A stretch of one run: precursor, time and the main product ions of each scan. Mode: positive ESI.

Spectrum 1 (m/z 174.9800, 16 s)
mz = np.array([57.034, 59.982, 61.994, 97.008, 125.002, 151.937, 156.974])
intensity = np.array([39, 38, 39, 45, 100, 93, 58])

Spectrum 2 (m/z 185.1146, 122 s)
mz = np.array([59.017, 84.960, 91.952, 142.034, 162.009, 185.115])
intensity = np.array([4, 28, 5, 5, 5, 100])

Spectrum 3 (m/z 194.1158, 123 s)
mz = np.array([58.066, 64.978, 71.952, 107.049, 111.968, 130.989, 135.044, 136.047, 177.054, 194.117])
intensity = np.array([17, 2, 8, 3, 6, 2, 71, 2, 2, 100])

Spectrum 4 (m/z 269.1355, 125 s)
mz = np.array([53.339, 60.129, 62.879, 80.948, 136.188, 269.136])
intensity = np.array([5, 5, 7, 11, 6, 100])

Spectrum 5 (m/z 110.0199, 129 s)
mz = np.array([67.054, 72.937, 77.999, 81.070, 87.004, 90.948, 96.009])
intensity = np.array([7, 5, 6, 3, 100, 3, 12])

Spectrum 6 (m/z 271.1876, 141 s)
mz = np.array([74.920, 82.986, 86.060, 100.075, 169.816, 243.757, 254.248, 271.188])
intensity = np.array([2, 2, 3, 5, 2, 2, 88, 100])

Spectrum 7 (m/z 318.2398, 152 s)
mz = np.array([61.985, 118.019, 272.855, 318.240])
intensity = np.array([5, 5, 26, 100])

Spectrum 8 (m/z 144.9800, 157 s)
mz = np.array([62.929, 103.955, 121.966, 122.019, 144.982])
intensity = np.array([19, 13, 100, 2, 3])

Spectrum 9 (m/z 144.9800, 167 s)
mz = np.array([62.929, 103.955, 121.966, 144.982])
intensity = np.array([20, 11, 100, 3])

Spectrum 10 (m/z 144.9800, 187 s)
mz = np.array([62.929, 103.955, 121.966, 144.982])
intensity = np.array([19, 14, 100, 4])

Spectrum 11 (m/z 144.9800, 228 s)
mz = np.array([62.929, 103.955, 120.965, 121.966])
intensity = np.array([19, 11, 6, 100])

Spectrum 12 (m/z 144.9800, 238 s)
mz = np.array([62.929, 103.955, 120.965, 121.966])
intensity = np.array([21, 12, 3, 100])

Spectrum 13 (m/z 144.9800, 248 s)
mz = np.array([62.929, 103.955, 120.965, 121.966, 144.982])
intensity = np.array([17, 11, 3, 100, 2])

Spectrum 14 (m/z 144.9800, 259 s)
mz = np.array([62.929, 103.955, 121.966, 144.982])
intensity = np.array([19, 13, 100, 3])

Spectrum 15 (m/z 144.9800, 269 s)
mz = np.array([62.929, 103.955, 121.966, 144.982])
intensity = np.array([20, 12, 100, 3])

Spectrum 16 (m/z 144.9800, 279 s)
mz = np.array([62.929, 103.955, 121.966, 144.982])
intensity = np.array([19, 12, 100, 3])

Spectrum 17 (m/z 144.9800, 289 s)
mz = np.array([62.929, 103.955, 121.966, 144.982])
intensity = np.array([21, 13, 100, 4])

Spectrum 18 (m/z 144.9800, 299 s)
mz = np.array([62.929, 103.955, 121.966, 144.982])
intensity = np.array([20, 13, 100, 4])

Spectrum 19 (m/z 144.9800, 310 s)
mz = np.array([62.929, 103.955, 121.966, 144.982])
intensity = np.array([20, 15, 100, 3])

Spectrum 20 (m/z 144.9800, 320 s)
mz = np.array([62.929, 103.955, 121.966, 144.982])
intensity = np.array([21, 16, 100, 3])

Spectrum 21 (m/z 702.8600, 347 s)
mz = np.array([66.976, 90.977, 97.987, 158.964, 226.951, 272.075, 294.940, 334.405, 362.926, 580.133])
intensity = np.array([4, 55, 5, 55, 100, 5, 6, 6, 8, 5])

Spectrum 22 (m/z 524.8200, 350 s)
mz = np.array([55.035, 127.982, 128.083, 167.120, 184.889, 252.876, 320.864, 421.410, 421.918])
intensity = np.array([3, 4, 3, 3, 100, 63, 39, 4, 4])

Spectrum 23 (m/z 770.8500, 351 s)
mz = np.array([67.047, 90.976, 158.964, 226.951, 294.938, 362.925, 430.911, 577.378, 579.326, 644.297])
intensity = np.array([3, 46, 62, 100, 4, 12, 3, 3, 3, 3])

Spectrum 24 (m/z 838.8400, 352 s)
mz = np.array([90.976, 158.964, 226.951, 226.973, 247.201, 284.325, 362.925, 430.915, 555.586])
intensity = np.array([36, 66, 100, 5, 3, 3, 12, 4, 4])

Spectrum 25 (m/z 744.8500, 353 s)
mz = np.array([64.978, 90.977, 158.964, 200.952, 279.345, 336.926, 378.039, 431.311, 508.446, 647.393])
intensity = np.array([50, 4, 6, 100, 3, 23, 3, 4, 3, 4])

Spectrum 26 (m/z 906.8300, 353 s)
mz = np.array([90.977, 158.965, 226.951, 292.050, 362.924, 430.911, 799.547])
intensity = np.array([42, 48, 100, 7, 9, 7, 6])

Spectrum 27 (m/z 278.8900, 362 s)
mz = np.array([53.927, 64.978, 77.981, 90.977, 127.166, 148.850, 166.974])
intensity = np.array([5, 100, 5, 41, 5, 5, 6])

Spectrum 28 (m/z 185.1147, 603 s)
mz = np.array([84.960, 100.065, 135.024, 159.128, 185.115])
intensity = np.array([36, 6, 5, 6, 100])

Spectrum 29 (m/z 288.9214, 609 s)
mz = np.array([90.977, 198.186, 220.934])
intensity = np.array([100, 6, 16])

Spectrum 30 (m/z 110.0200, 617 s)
mz = np.array([67.055, 72.937, 77.999, 87.004, 88.004, 90.948, 96.009])
intensity = np.array([4, 8, 8, 100, 2, 4, 11])

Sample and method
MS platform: Q Exactive
Run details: method: C18 reversed-phase UHPLC, Q Exactive, positive mode; run type: blank
Dataset: SEED - Rat Cecum
Keywords: SEED, CMI, rat, cecum
